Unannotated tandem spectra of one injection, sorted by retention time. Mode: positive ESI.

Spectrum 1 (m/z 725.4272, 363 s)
INTENSE [25-100%]: 725.4259 | FAINT [0-5%]: 481.1528

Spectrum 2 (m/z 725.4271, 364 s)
INTENSE [25-100%]: 725.4257 | FAINT [0-5%]: 206.4802

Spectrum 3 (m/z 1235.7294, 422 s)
INTENSE [25-100%]: 152.0591,178.9542,228.1525,260.9009,443.8643,493.3738,551.3038,552.3030,591.3298,592.3325,609.3384,610.3461,649.3726,667.3790,668.3829,711.2645,725.4214,841.2543,1235.7325 | MODERATE [5-25%]: 78.0567,99.9752,154.1962,282.8101,283.9572,428.0526,561.8846,1191.3286

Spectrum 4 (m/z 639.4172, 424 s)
INTENSE [25-100%]: 639.4171 | MODERATE [5-25%]: 638.4144

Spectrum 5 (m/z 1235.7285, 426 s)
INTENSE [25-100%]: 208.7989,277.0583,302.8515,332.0018,409.9081,458.3215,551.2996,552.3035,556.4842,591.3183,609.3348,610.3414,649.3683,650.3714,667.3767,668.3845,725.4168,726.4389,1124.1212,1235.7332 | MODERATE [5-25%]: 78.0832,136.0736,240.9129,552.2264,555.7177,769.4361,795.9873,957.3716

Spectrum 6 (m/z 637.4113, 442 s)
INTENSE [25-100%]: 637.4109 | MODERATE [5-25%]: 636.3984

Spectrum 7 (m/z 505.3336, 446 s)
INTENSE [25-100%]: 504.3208,505.3315

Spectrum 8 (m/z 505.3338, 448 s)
INTENSE [25-100%]: 504.3205,505.3313

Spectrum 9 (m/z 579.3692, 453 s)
INTENSE [25-100%]: 579.3704 | FAINT [0-5%]: 561.3643

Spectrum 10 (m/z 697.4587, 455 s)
INTENSE [25-100%]: 696.4556,697.4583

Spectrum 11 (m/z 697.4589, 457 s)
INTENSE [25-100%]: 696.4559,697.4585

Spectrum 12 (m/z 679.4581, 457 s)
INTENSE [25-100%]: 679.4585 | FAINT [0-5%]: 212.7858,491.7900

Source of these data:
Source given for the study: environmental samples
Acquired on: LTQ Orbitrap Elite
Material: sea spray aerosol on filter
Dataset: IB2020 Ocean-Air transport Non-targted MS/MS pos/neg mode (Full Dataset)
